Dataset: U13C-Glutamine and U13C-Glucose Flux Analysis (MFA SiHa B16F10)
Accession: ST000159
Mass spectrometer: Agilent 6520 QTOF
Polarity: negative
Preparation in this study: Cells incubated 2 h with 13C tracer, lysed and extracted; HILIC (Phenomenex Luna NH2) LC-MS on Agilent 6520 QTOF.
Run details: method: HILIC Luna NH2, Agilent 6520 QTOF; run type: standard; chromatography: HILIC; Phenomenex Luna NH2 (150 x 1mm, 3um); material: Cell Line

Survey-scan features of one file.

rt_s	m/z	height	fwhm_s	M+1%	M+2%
589	331.101	1.0e3	12	-	-
590	210.932	1.8e3	6	-	-
590	335.146	1.1e3	11	-	-
590	194.925	9.7e2	7	-	-
591	290.065	1.7e3	47	-	-
591	186.972	1.2e3	7	-	-
592	326.030	1.0e3	26	-	-
593	196.995	1.4e3	41	-	-
593	248.047	1.4e3	21	-	-
593	406.161	1.2e3	11	-	-
593	347.100	1.1e3	14	-	-
593	402.146	1.0e3	8	-	-
594	250.074	1.2e3	23	-	-
595	276.096	9.8e2	7	-	-
596	389.117	1.3e3	12	-	-
598	334.144	2.2e3	44	-	-
598	233.050	1.4e3	14	-	-
598	261.125	1.1e3	24	-	-
599	336.901	1.6e3	114	-	-
599	312.989	1.6e3	59	-	-
600	258.920	1.2e3	12	-	-
600	331.106	9.6e2	8	-	-
600	330.993	9.5e2	14	-	-
601	233.925	1.4e3	26	-	-
601	432.261	1.2e3	10	-	-
601	231.086	9.4e2	9	-	-
603	265.149	2.3e3	27	-	-
603	329.094	1.3e3	33	-	-
604	310.903	1.7e3	81	-	-
604	225.081	1.2e3	26	-	-
605	327.024	1.9e3	59	-	-
605	284.269	1.1e3	48	-	-
606	261.061	1.4e3	13	-	-
606	330.999	1.3e3	24	-	-
606	258.923	1.1e3	38	-	-
607	288.915	1.5e3	7	-	-
608	347.092	1.5e3	28	-	-
608	194.939	9.9e2	13	-	-
609	120.038	1.0e3	10	-	-
610	345.012	1.1e3	33	-	-
610	432.259	1.0e3	5	-	-
611	351.099	9.4e2	7	-	-
613	327.027	1.7e3	11	-	-
613	329.094	1.2e3	20	-	-
613	161.015	1.1e3	28	-	-
615	403.002	1.3e3	29	-	-
615	306.062	1.2e3	45	-	-
615	409.217	1.0e3	7	-	-
616	261.058	1.4e3	83	-	-
616	225.082	9.4e2	13	-	-
616	332.098	9.3e2	16	-	-
618	331.108	1.2e3	8	-	-
618	248.044	1.2e3	13	-	-
618	446.241	1.0e3	13	-	-
618	332.271	9.9e2	64	-	-
619	233.050	1.4e3	11	-	-
619	465.164	1.3e3	12	45	-
619	250.074	1.2e3	29	-	-
619	196.995	1.2e3	22	-	-
620	171.141	9.8e2	39	-	-
622	232.066	9.9e2	36	-	-
623	209.070	1.7e3	58	-	-
623	234.083	1.1e3	12	-	-
625	178.976	1.2e3	17	-	-
625	345.016	9.7e2	9	-	-
626	202.054	1.5e3	6	-	-
626	402.999	1.1e3	17	-	-
627	392.293	1.4e3	48	-	-
627	432.260	1.2e3	14	-	-
628	265.148	2.0e3	23	-	-
628	438.091	1.1e3	19	-	-
628	443.134	9.8e2	14	-	-
628	231.087	9.8e2	42	-	-
629	339.036	1.7e3	131	-	-
630	377.186	1.3e3	100	-	-
631	248.048	1.5e3	16	-	-
631	331.103	1.3e3	23	-	-
632	272.103	1.6e3	11	-	-
632	234.922	1.4e3	19	-	-
634	217.080	1.7e3	5	-	-
637	353.145	1.7e3	14	-	-
638	489.283	9.7e2	32	-	-
639	347.096	1.5e3	40	-	-
639	332.103	1.2e3	11	-	-
640	465.172	1.3e3	15	-	-
640	225.081	1.3e3	50	-	-
640	261.126	1.1e3	28	-	-
641	330.995	1.1e3	48	-	-
642	217.076	1.6e3	25	-	-
642	250.073	1.2e3	15	-	-
642	234.081	1.2e3	23	-	-
642	276.099	1.0e3	8	-	-
643	125.044	1.5e3	69	-	-
643	331.105	1.5e3	23	-	-
643	143.109	1.4e3	22	-	-
643	316.065	9.6e2	19	-	-
644	174.959	2.1e3	9	-	-
644	161.013	1.9e3	70	-	-
644	178.973	1.3e3	42	-	-
644	331.099	1.2e3	7	-	-
645	334.145	2.1e3	77	-	-
645	277.122	1.8e3	123	-	-
645	273.101	9.4e2	44	-	-
646	389.120	1.6e3	94	-	-
646	210.934	1.3e3	29	-	-
647	403.000	1.3e3	13	-	-
647	353.140	1.3e3	8	-	-
647	341.033	9.3e2	54	-	-
648	157.124	1.4e3	72	-	-
648	332.098	1.2e3	26	-	-
648	276.053	1.1e3	12	-	-
648	306.063	9.9e2	19	-	-
649	265.150	2.0e3	73	-	-
649	156.947	1.6e3	91	-	-
649	250.078	1.4e3	15	-	-
649	329.097	1.2e3	36	-	-
650	141.018	1.3e3	49	-	-
651	389.126	1.7e3	12	-	-
651	312.989	1.5e3	74	-	-
651	202.056	1.4e3	52	-	-
652	465.164	1.2e3	9	-	-
652	235.183	1.1e3	37	-	-
652	326.027	1.1e3	31	-	-
652	214.917	9.3e2	22	-	-
654	263.007	2.2e3	18	-	-
654	432.259	1.3e3	22	-	-
655	318.150	2.0e3	173	-	-
655	293.891	9.9e2	40	-	-
656	388.135	1.3e3	50	-	-
656	272.106	1.2e3	7	-	-
656	231.085	1.1e3	5	-	-
657	234.925	1.6e3	97	-	-
657	347.092	1.2e3	10	-	-
658	233.048	1.6e3	32	-	-
658	403.003	1.0e3	33	-	-
659	288.912	1.6e3	19	-	-
659	261.128	1.2e3	51	-	-
660	248.045	1.3e3	36	-	-
660	402.142	9.9e2	8	-	-
661	310.904	1.9e3	66	-	-
661	288.070	1.7e3	110	-	-
661	409.215	1.2e3	11	-	-
661	389.117	1.2e3	6	-	-
661	248.048	9.4e2	7	-	-
662	361.189	1.6e3	143	-	-
663	330.999	1.0e3	13	-	-
664	983.001	1.5e3	85	-	-
665	263.107	1.4e3	87	-	-
665	141.019	1.3e3	13	-	-
668	233.051	1.2e3	10	-	-
669	432.259	1.4e3	5	-	-
669	210.933	1.2e3	42	-	-
669	234.079	1.2e3	21	-	-
670	209.072	1.3e3	26	-	-
671	217.078	1.3e3	5	-	-
671	276.055	1.1e3	13	-	-
671	446.254	9.5e2	11	-	-
672	361.190	1.6e3	40	-	-
672	258.924	1.1e3	45	-	-
674	255.237	1.9e3	16	-	-
674	347.092	1.6e3	7	-	-
674	699.387	9.6e2	73	-	-
675	326.025	1.4e3	6	-	-
675	319.140	9.3e2	18	-	-
676	334.147	1.6e3	9	-	-
676	345.015	1.0e3	13	-	-
677	276.050	1.0e3	19	-	-
677	364.891	9.3e2	30	-	-
678	347.099	1.4e3	17	-	-
678	402.998	9.6e2	22	-	-
680	211.079	1.8e3	7	-	-
681	353.145	1.4e3	15	-	-
682	196.996	1.5e3	92	-	-
682	288.911	1.4e3	33	-	-
682	250.074	1.1e3	18	-	-
683	283.264	1.9e3	8	-	-
683	465.172	1.3e3	18	-	-
683	232.068	9.8e2	10	-	-
684	263.008	2.2e3	58	-	-
684	277.119	1.2e3	12	-	-
684	186.976	1.1e3	117	-	-
684	225.078	1.0e3	20	-	-
685	233.927	1.6e3	103	-	-
685	389.121	1.5e3	42	-	-
685	331.103	1.4e3	19	-	-
686	416.264	1.0e3	9	-	-
687	339.036	1.7e3	42	-	-
687	377.188	1.2e3	67	-	-
687	370.869	9.5e2	12	-	-
688	258.923	1.2e3	35	-	-
688	225.084	1.1e3	7	-	-
688	326.029	1.1e3	41	-	-
690	272.103	1.6e3	86	-	-
690	956.973	1.3e3	92	-	-
690	161.015	1.2e3	25	-	-
690	473.286	1.0e3	21	-	-
691	361.192	1.5e3	7	-	-
691	388.142	1.1e3	8	-	-
692	209.070	1.4e3	74	-	-
692	388.137	1.3e3	85	-	-
